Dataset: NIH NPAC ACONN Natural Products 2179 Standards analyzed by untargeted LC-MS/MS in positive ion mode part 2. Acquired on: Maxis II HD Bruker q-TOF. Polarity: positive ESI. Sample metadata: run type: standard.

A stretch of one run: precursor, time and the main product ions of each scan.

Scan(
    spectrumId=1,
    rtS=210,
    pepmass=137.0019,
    peakList={95.009: 100, 95.999: 62, 86.993: 58, 86.003: 34, 77.988: 30, 104.013: 25, 116.005: 13, 107.002: 9, 87.928: 7, 74.010: 6, 87.997: 6, 90.000: 5, 101.989: 5, 100.982: 5, 78.011: 5, 105.011: 4, 79.003: 4, 125.001: 4, 118.948: 4, 120.964: 3, 117.999: 3, 116.141: 3, 99.008: 3, 79.023: 3, 102.950: 2, 89.887: 2, 107.987: 2, 76.996: 2, 89.980: 2, 97.003: 2}
)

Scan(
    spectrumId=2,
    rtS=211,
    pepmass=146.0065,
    peakList={86.993: 100, 95.008: 90, 90.948: 36, 88.909: 22, 72.937: 21, 76.989: 18, 104.012: 18, 106.998: 15, 135.922: 14, 134.917: 13, 127.974: 13, 117.972: 12, 88.968: 11, 106.931: 11, 100.942: 10, 123.993: 10, 97.005: 10, 78.011: 9, 116.913: 9, 98.966: 9, 138.974: 9, 91.948: 8, 116.000: 8, 108.955: 6, 131.068: 6, 77.985: 6, 136.957: 6, 70.951: 6, 97.943: 5, 136.912: 4, 95.992: 3}
)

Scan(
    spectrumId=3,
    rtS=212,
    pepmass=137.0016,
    peakList={95.008: 100, 95.999: 88, 86.993: 73, 104.014: 57, 86.002: 32, 77.987: 29, 116.005: 24, 76.998: 13, 87.996: 11, 125.011: 9, 109.009: 6, 118.990: 6, 87.925: 6, 105.002: 5, 107.001: 5, 99.005: 4, 118.947: 4, 102.954: 4, 97.000: 3, 133.910: 3, 81.010: 3, 106.009: 3, 100.990: 3, 99.988: 3, 87.904: 2, 98.058: 2, 89.061: 1, 98.927: 1}
)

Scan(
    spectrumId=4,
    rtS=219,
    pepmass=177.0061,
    peakList={95.009: 100, 104.014: 41, 86.003: 24, 96.002: 23, 86.996: 21, 116.006: 19, 117.004: 19, 97.000: 13, 125.010: 13, 76.998: 7, 118.000: 7, 105.011: 7, 147.004: 6, 87.997: 5, 126.008: 5, 146.005: 5, 102.952: 4, 79.020: 4, 107.999: 3, 91.055: 3, 120.963: 3, 107.001: 3, 138.001: 3, 108.994: 3, 119.992: 3, 106.013: 2, 109.987: 2, 107.018: 2, 119.048: 2, 77.988: 2, 119.001: 2, 94.987: 2, 173.008: 1}
)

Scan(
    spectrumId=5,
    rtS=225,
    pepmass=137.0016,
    peakList={95.008: 100, 104.013: 92, 95.999: 66, 86.991: 43, 97.002: 25, 86.005: 20, 87.996: 18, 77.987: 18, 100.001: 11, 134.977: 10, 110.053: 6, 108.008: 5, 108.979: 5, 79.056: 5, 85.987: 5, 102.952: 3, 116.004: 3, 98.080: 3, 100.992: 3}
)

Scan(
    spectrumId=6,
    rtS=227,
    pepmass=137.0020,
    peakList={95.008: 100, 86.993: 60, 95.998: 52, 104.014: 49, 86.004: 32, 77.987: 21, 125.013: 13, 73.981: 10, 116.005: 9, 107.003: 8, 97.008: 6, 118.949: 5, 118.002: 4, 79.987: 4, 71.008: 4, 72.052: 4, 79.021: 4, 87.069: 4, 92.866: 4, 78.011: 3, 102.856: 3, 87.057: 3, 87.927: 3, 120.983: 3, 95.954: 3, 116.979: 3, 120.962: 2, 80.029: 2, 101.007: 2, 96.991: 2}
)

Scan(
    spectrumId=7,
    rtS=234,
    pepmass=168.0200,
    peakList={100.000: 100, 101.999: 92, 109.007: 53, 101.003: 38, 108.016: 36, 138.019: 32, 87.020: 23, 110.013: 21, 91.984: 16, 111.002: 15, 138.990: 15, 109.997: 13, 78.014: 13, 92.976: 12, 124.937: 12, 111.994: 11, 120.982: 11, 69.997: 10, 102.991: 9, 92.001: 9, 102.970: 9, 79.014: 9, 105.028: 8, 90.898: 8, 102.134: 8, 155.952: 7, 152.000: 7, 88.011: 7, 91.964: 6, 91.054: 6, 113.141: 6, 79.002: 6, 117.022: 6, 80.970: 6, 98.012: 6, 100.909: 6}
)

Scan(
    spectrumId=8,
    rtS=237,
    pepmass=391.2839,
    peakList={109.100: 100, 121.100: 79, 93.069: 64, 135.114: 57, 149.131: 55, 107.086: 48, 253.005: 48, 83.085: 45, 161.133: 44, 273.260: 44, 163.146: 44, 81.067: 43, 79.056: 37, 175.148: 28, 119.081: 28, 110.108: 26, 193.003: 25, 133.100: 21, 174.991: 21, 218.204: 20, 105.070: 19, 203.174: 19, 324.104: 18, 177.165: 17, 324.201: 16, 97.094: 16, 154.892: 15, 365.230: 14, 133.081: 14, 237.140: 14, 314.186: 14, 187.150: 14, 156.996: 12, 152.995: 12, 207.173: 12, 181.002: 12}
)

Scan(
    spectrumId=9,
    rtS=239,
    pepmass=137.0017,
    peakList={95.009: 100, 104.013: 99, 95.997: 88, 86.993: 56, 77.986: 32, 116.005: 26, 76.996: 17, 87.991: 14, 109.988: 9, 97.006: 8, 95.935: 6, 114.001: 6, 108.004: 5, 87.929: 4, 85.102: 4}
)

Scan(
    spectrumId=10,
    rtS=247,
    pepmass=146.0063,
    peakList={95.008: 100, 104.013: 77, 86.992: 66, 118.908: 13, 104.985: 12, 108.949: 11, 102.953: 10, 77.987: 10, 107.950: 9, 141.925: 9, 116.140: 9, 134.914: 9, 101.939: 9, 106.926: 9, 126.969: 9, 121.968: 8, 86.003: 8, 136.914: 8, 90.948: 8, 81.996: 7, 123.963: 6}
)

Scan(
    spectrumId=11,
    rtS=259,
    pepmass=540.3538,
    peakList={121.101: 100, 109.101: 55, 163.148: 52, 115.038: 47, 177.164: 45, 405.296: 43, 391.277: 40, 135.117: 31, 93.068: 29, 107.085: 28, 149.131: 27, 161.133: 26, 95.085: 19, 123.115: 18, 81.071: 16, 323.222: 14, 97.103: 14, 273.260: 13, 105.067: 11, 83.085: 10, 101.022: 10, 295.182: 9, 133.088: 8, 406.307: 8, 121.149: 8, 133.051: 8, 110.105: 8, 100.080: 8, 335.223: 8, 96.086: 7, 367.184: 7, 70.074: 7, 132.102: 7, 92.059: 7, 189.042: 6, 188.161: 6}
)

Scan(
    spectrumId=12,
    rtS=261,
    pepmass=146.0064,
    peakList={95.009: 100, 96.002: 54, 116.008: 53, 104.017: 52, 90.948: 46, 134.929: 40, 86.004: 35, 107.962: 31, 138.928: 19}
)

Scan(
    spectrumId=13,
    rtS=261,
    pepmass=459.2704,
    peakList={459.273: 100, 413.266: 69, 414.273: 10, 273.104: 5, 323.117: 4, 289.023: 4, 175.110: 3, 335.172: 3, 282.108: 3, 399.238: 3, 337.134: 3, 245.076: 3, 142.082: 3, 156.966: 3, 147.118: 3, 415.273: 3, 155.000: 3, 116.981: 2, 237.147: 2, 414.213: 2, 292.210: 2, 105.067: 2, 295.991: 2, 398.237: 2, 421.165: 2, 153.958: 2, 180.984: 2, 193.002: 2, 457.765: 2, 315.932: 2, 214.017: 2, 288.893: 1}
)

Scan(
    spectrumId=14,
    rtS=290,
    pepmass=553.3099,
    peakList={363.174: 100, 251.047: 99, 419.235: 74, 307.109: 72, 475.299: 35, 364.174: 18, 420.238: 17, 79.020: 10, 252.048: 8, 308.111: 7, 476.304: 6, 147.119: 6, 225.044: 5, 175.017: 5, 299.065: 4, 371.102: 3, 381.174: 3, 73.047: 3, 223.071: 3, 355.066: 2, 311.734: 2, 206.106: 2, 419.165: 2, 121.100: 2, 116.009: 2, 356.072: 1, 222.039: 1, 252.083: 1, 111.012: 1, 284.267: 1, 315.067: 1, 420.160: 1, 119.084: 1, 342.306: 1, 475.196: 1, 382.184: 1}
)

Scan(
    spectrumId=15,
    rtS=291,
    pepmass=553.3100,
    peakList={251.047: 100, 363.174: 94, 307.109: 64, 419.235: 62, 475.300: 39, 252.058: 16, 364.179: 13, 420.234: 11, 79.022: 7, 225.045: 7, 476.316: 7, 299.057: 6, 308.110: 5, 269.061: 4, 223.066: 4, 147.116: 4, 175.014: 4, 268.982: 2, 258.924: 2, 250.060: 2, 238.153: 2, 224.918: 2, 176.015: 2, 178.115: 2, 479.338: 2, 419.173: 2, 148.986: 2, 148.119: 2, 371.872: 1, 107.091: 1, 243.099: 1, 209.945: 1, 92.055: 1, 372.105: 1, 128.956: 1, 250.285: 1}
)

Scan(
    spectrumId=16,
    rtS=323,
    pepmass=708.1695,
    peakList={708.172: 100, 302.054: 2, 358.051: 2, 371.169: 2, 357.077: 2, 374.092: 2, 359.064: 1, 356.071: 1, 226.043: 1, 431.273: 1, 361.030: 1, 300.094: 1, 299.065: 1, 663.505: 1, 373.102: 1, 288.008: 1, 301.059: 1, 275.987: 1, 376.100: 1, 301.218: 1, 298.087: 1, 378.079: 1, 417.044: 1, 286.093: 1, 167.054: 1, 236.143: 1, 517.877: 1, 225.052: 1, 95.065: 1, 261.111: 1, 75.044: 1, 703.680: 1, 359.032: 1, 433.069: 1, 417.008: 1, 663.851: 1}
)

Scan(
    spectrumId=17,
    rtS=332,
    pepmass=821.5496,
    peakList={821.556: 100, 431.279: 56, 432.281: 12, 413.268: 8, 331.258: 1, 433.293: 1, 429.262: 1, 123.116: 1, 140.131: 1, 97.102: 1, 141.073: 1, 431.125: 1, 587.005: 1, 141.015: 1, 432.194: 1, 136.126: 1, 264.777: 1, 199.023: 1}
)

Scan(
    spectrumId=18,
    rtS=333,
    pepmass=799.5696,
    peakList={391.286: 100, 163.148: 25, 392.290: 19, 109.102: 18, 149.133: 17, 295.189: 17, 121.099: 15, 133.100: 13, 273.256: 12, 161.131: 11, 135.116: 10, 95.086: 10, 177.165: 10, 272.245: 9, 191.180: 9, 107.084: 9, 189.165: 9, 119.085: 7, 164.154: 6, 123.116: 6, 175.152: 6, 147.116: 6, 93.071: 4, 271.244: 4, 307.195: 4, 217.195: 4, 393.288: 3, 230.205: 3, 203.182: 3, 162.136: 3, 79.054: 3, 274.258: 3, 148.124: 3, 101.024: 2, 97.100: 2, 81.068: 2}
)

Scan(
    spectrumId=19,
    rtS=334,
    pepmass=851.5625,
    peakList={819.539: 100, 820.544: 38, 429.261: 37, 413.267: 20, 431.278: 18, 821.542: 13, 430.267: 10, 851.565: 7, 141.016: 5, 414.269: 5, 432.277: 2, 820.429: 1, 701.500: 1, 443.276: 1, 702.511: 1, 701.536: 1}
)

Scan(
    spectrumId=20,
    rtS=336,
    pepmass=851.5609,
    peakList={819.543: 100, 820.547: 41, 429.261: 36, 413.270: 16, 430.268: 9, 431.289: 7, 821.539: 7, 808.015: 7, 819.426: 6, 443.286: 5, 432.285: 5, 184.884: 4, 429.220: 4, 702.527: 3, 357.144: 3, 412.159: 3, 414.273: 3, 819.125: 3, 716.418: 3, 118.086: 3, 407.726: 3, 531.310: 2, 383.123: 2, 348.936: 2, 166.948: 2, 355.273: 2, 140.070: 2, 824.865: 2, 225.046: 2, 181.079: 2, 355.246: 2, 198.131: 2, 823.572: 2, 438.502: 2, 619.814: 2, 233.087: 2}
)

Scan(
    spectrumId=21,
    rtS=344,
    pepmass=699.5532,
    peakList={663.543: 100, 163.148: 95, 177.163: 67, 273.258: 59, 109.101: 46, 121.100: 41, 107.086: 41, 135.115: 38, 119.085: 34, 95.085: 31, 133.101: 29, 664.544: 28, 93.071: 27, 161.133: 26, 147.117: 25, 81.069: 22, 203.180: 20, 149.133: 20, 191.182: 19, 175.147: 17, 271.244: 17, 164.153: 17, 189.166: 16, 391.285: 15, 123.117: 14, 97.102: 11, 187.149: 9, 137.130: 9, 91.055: 9, 275.274: 9, 83.085: 9, 111.119: 9, 105.071: 8, 201.163: 8, 274.263: 8, 567.437: 8}
)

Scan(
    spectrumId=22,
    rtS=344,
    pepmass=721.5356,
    peakList={721.541: 100, 431.280: 17, 432.282: 6, 184.889: 2, 413.259: 2, 469.874: 2, 375.041: 2, 408.259: 2, 315.047: 1, 275.935: 1, 719.832: 1, 520.269: 1, 657.966: 1, 587.558: 1, 467.045: 1, 263.197: 1, 430.905: 1, 135.118: 1, 199.079: 1, 299.166: 1, 612.003: 1, 210.190: 1, 71.087: 1, 718.554: 1, 323.178: 1, 165.088: 1, 511.014: 1, 517.393: 1, 312.915: 1, 717.580: 1, 89.044: 1, 427.106: 1, 183.052: 1, 603.763: 1, 663.420: 1, 265.025: 1}
)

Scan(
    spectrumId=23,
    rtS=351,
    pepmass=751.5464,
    peakList={719.524: 100, 751.550: 94, 413.266: 66, 720.525: 38, 431.278: 24, 414.272: 14, 721.526: 6, 432.281: 6, 719.441: 4, 719.373: 3, 413.214: 2, 415.274: 1, 445.302: 1, 259.809: 1, 709.423: 1}
)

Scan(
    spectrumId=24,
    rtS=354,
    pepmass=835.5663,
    peakList={835.571: 100, 431.277: 42, 427.282: 10, 432.277: 9, 428.291: 3, 433.278: 1, 331.255: 1, 430.274: 1}
)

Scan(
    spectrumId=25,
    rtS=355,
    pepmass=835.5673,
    peakList={835.569: 100, 431.278: 44, 427.284: 13, 432.281: 11, 428.288: 3, 141.018: 1, 433.288: 1, 331.264: 1}
)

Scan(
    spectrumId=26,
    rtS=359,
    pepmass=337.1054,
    peakList={337.107: 100, 129.072: 19, 156.137: 17, 290.881: 16, 191.004: 15, 79.052: 14, 230.960: 13, 152.947: 12, 270.880: 12, 198.967: 11, 294.320: 11, 180.943: 10, 212.940: 10, 185.047: 10, 107.087: 10, 256.978: 10, 128.144: 10, 139.987: 10, 205.013: 10, 258.857: 9, 277.986: 9, 122.919: 9, 155.983: 8, 228.891: 7, 220.956: 5}
)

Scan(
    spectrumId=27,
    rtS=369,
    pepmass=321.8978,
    peakList={153.961: 100, 270.886: 82, 288.897: 73, 298.883: 63, 280.871: 33, 152.953: 28, 170.961: 28, 252.880: 28, 185.949: 24, 122.941: 22, 140.951: 22, 137.925: 18, 224.886: 14, 139.926: 13, 270.853: 13, 228.892: 12, 288.868: 12, 210.862: 11, 196.903: 11, 123.945: 11, 192.855: 10, 209.878: 10, 222.872: 9, 166.942: 9, 204.887: 9, 172.966: 9, 155.953: 9, 265.853: 8, 299.885: 8, 226.856: 8, 225.862: 8, 85.068: 7, 238.869: 7, 158.031: 7, 157.939: 7, 272.909: 7}
)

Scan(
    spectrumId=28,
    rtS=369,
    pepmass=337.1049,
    peakList={337.107: 100, 182.946: 17, 122.941: 15, 155.985: 15, 139.939: 13, 155.962: 12, 188.987: 12, 81.069: 12, 140.936: 11, 137.928: 11, 184.895: 11, 154.970: 11, 145.015: 10, 83.078: 10, 299.116: 10, 93.956: 10, 170.958: 9, 172.993: 9, 124.936: 9, 267.890: 9, 286.907: 8, 115.966: 8, 135.965: 8, 313.887: 8, 246.931: 7, 187.950: 7, 154.947: 7, 152.954: 6, 79.014: 6, 214.964: 5, 251.057: 5, 294.000: 5, 144.100: 4, 272.979: 4}
)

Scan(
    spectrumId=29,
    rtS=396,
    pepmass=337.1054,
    peakList={337.102: 100, 152.951: 24, 153.967: 18, 172.990: 17, 212.957: 16, 184.074: 14, 109.085: 13, 128.954: 13, 167.008: 13, 83.081: 13, 279.083: 13, 170.946: 12, 295.032: 11, 154.949: 10, 180.939: 10, 258.954: 9, 276.983: 8, 160.128: 8, 230.961: 8, 242.986: 5, 122.938: 5, 279.148: 5}
)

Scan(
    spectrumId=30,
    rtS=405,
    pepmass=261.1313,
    peakList={261.132: 100, 170.998: 15, 194.015: 15, 154.948: 9, 172.954: 7, 144.950: 6, 164.084: 6, 189.091: 6, 152.950: 6, 156.965: 5, 106.926: 4, 212.021: 4, 79.020: 4, 233.903: 4, 207.092: 4, 218.118: 4, 219.120: 4, 156.046: 3, 184.932: 3, 220.875: 3, 204.008: 3, 105.037: 3, 228.062: 3, 143.064: 3, 164.947: 3, 134.932: 3, 143.085: 2, 116.973: 2, 142.946: 2, 117.068: 2, 190.985: 2, 162.977: 2, 132.047: 2, 139.076: 2, 104.902: 2, 124.936: 2}
)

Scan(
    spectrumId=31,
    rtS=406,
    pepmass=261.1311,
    peakList={261.130: 100, 170.996: 15, 194.013: 12, 155.952: 8, 176.001: 7, 228.896: 7, 193.930: 7, 96.051: 6, 156.959: 6, 230.870: 6, 189.092: 6, 152.986: 5, 92.915: 5, 75.948: 5, 192.959: 5, 187.959: 5, 133.063: 5, 154.957: 4, 174.062: 4, 196.954: 4, 203.068: 4, 118.966: 3, 119.050: 3, 179.103: 3, 181.006: 3, 91.054: 3, 234.973: 3, 185.876: 3, 170.113: 3, 142.947: 3, 105.951: 3, 145.063: 3, 166.961: 3, 208.072: 3, 192.878: 2, 178.986: 2}
)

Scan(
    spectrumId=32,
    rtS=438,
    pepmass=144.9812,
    peakList={121.966: 100, 131.961: 43, 108.078: 10, 103.950: 10, 108.940: 6, 118.939: 4}
)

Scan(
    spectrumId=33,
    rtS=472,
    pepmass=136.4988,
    peakList={86.993: 100, 95.008: 86, 95.998: 54, 104.013: 42, 86.004: 35, 77.987: 19, 90.948: 5, 76.998: 5, 105.019: 4, 84.118: 4, 99.003: 4, 125.011: 4, 102.953: 4, 92.944: 3, 97.001: 3, 87.043: 3, 93.953: 3, 74.013: 2, 72.934: 2, 76.934: 2, 71.919: 2, 118.946: 2, 87.918: 2, 101.998: 2, 101.944: 2, 116.009: 2, 100.937: 2, 95.104: 2, 106.998: 2, 72.990: 2, 87.999: 2, 103.915: 2, 71.007: 2, 121.929: 2, 74.937: 1, 108.981: 1}
)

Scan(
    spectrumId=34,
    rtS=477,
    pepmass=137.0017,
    peakList={95.008: 100, 95.999: 81, 86.992: 70, 104.014: 48, 86.003: 33, 77.987: 24, 116.006: 24, 76.996: 11, 97.001: 8, 125.010: 6, 87.997: 4, 90.949: 4, 106.998: 4, 116.996: 3, 87.926: 3, 99.006: 3, 78.012: 3, 102.943: 2, 87.105: 2, 79.027: 2, 108.959: 2, 108.981: 2, 72.934: 2, 134.979: 1, 74.997: 1, 109.985: 1, 106.980: 1, 105.014: 1, 106.926: 1, 90.983: 1, 73.939: 1, 78.995: 1, 99.991: 1, 99.040: 1, 134.920: 1}
)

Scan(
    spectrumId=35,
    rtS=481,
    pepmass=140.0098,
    peakList={99.003: 100, 97.006: 78, 78.996: 41, 124.965: 34, 88.994: 29, 97.996: 22, 80.989: 22, 101.993: 21, 106.954: 19, 122.966: 17, 99.993: 15, 79.023: 14, 125.006: 13, 108.007: 12, 73.980: 12, 135.964: 11, 79.076: 9, 117.015: 9, 86.991: 9, 128.961: 8, 76.964: 8, 118.992: 7, 125.961: 6, 111.009: 6, 108.990: 6, 127.953: 6, 120.982: 5, 129.964: 5}
)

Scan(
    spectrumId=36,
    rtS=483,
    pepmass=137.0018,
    peakList={95.008: 100, 86.992: 95, 95.999: 88, 104.014: 46, 86.003: 40, 116.005: 32, 77.987: 28, 97.004: 10, 87.927: 6, 125.009: 6, 120.965: 5, 116.995: 5, 109.985: 4, 90.945: 4, 99.003: 3, 74.975: 3, 72.933: 3, 134.918: 3, 118.948: 3, 79.014: 3, 79.994: 2, 102.951: 2, 111.840: 2, 100.938: 2, 108.010: 2, 108.993: 2, 86.065: 2, 108.141: 2, 78.011: 2, 83.092: 2}
)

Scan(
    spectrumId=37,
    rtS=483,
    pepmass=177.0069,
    peakList={95.009: 100, 104.014: 55, 96.006: 37, 86.003: 32, 117.004: 21, 116.005: 19, 86.998: 13, 105.012: 11, 87.995: 9, 125.011: 9, 147.005: 9, 118.000: 8, 126.008: 8, 97.004: 7, 77.988: 6, 78.990: 5, 76.999: 4, 108.996: 4, 108.005: 4, 106.999: 3, 109.984: 2, 146.008: 2, 110.983: 2, 138.000: 2, 99.989: 2, 148.002: 2, 118.992: 2, 156.983: 2, 127.008: 1, 104.976: 1, 174.985: 1, 95.071: 1}
)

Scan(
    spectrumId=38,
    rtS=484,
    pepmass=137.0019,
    peakList={86.993: 100, 95.008: 96, 104.014: 59, 95.999: 52, 86.003: 27, 77.988: 18, 116.006: 11, 97.004: 10, 76.997: 10, 125.010: 9, 106.998: 7, 90.946: 6, 79.019: 5, 88.001: 4, 87.929: 4, 72.936: 3, 78.990: 3, 95.097: 3, 103.989: 2, 95.070: 2, 72.993: 2, 108.011: 2, 91.114: 2, 120.981: 2, 88.954: 2, 77.959: 2, 101.994: 2, 117.971: 2, 113.020: 2, 90.003: 2}
)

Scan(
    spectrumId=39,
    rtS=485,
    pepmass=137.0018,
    peakList={95.009: 100, 95.998: 87, 86.992: 74, 104.013: 52, 77.987: 29, 86.003: 27, 116.004: 14, 87.996: 12, 76.996: 10, 97.003: 7, 125.009: 6, 105.007: 6, 78.992: 5, 72.936: 5, 120.960: 4, 134.917: 4, 74.011: 3, 71.007: 3, 81.995: 3, 81.978: 3, 85.982: 3, 79.018: 3, 118.948: 2, 74.971: 2, 121.992: 2, 116.994: 2, 86.921: 2, 87.016: 2, 123.990: 2, 87.922: 2, 120.015: 2, 90.942: 2, 104.984: 2, 88.064: 2}
)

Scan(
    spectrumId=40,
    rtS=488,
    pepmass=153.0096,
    peakList={97.007: 100, 78.995: 32, 140.980: 31, 123.008: 30, 90.948: 27, 72.937: 25, 101.013: 25, 141.016: 24, 110.018: 20, 104.994: 20, 118.016: 18, 141.989: 16, 108.956: 16, 87.905: 15, 122.970: 12, 139.001: 12, 90.981: 9, 79.019: 8, 150.951: 7, 120.940: 7, 108.987: 6, 138.955: 6, 88.991: 6, 124.983: 6, 106.975: 5, 106.926: 5, 88.963: 5, 104.960: 4, 109.011: 4, 135.925: 4, 142.997: 4, 132.012: 4, 95.024: 3, 102.932: 3, 100.914: 2, 100.946: 2}
)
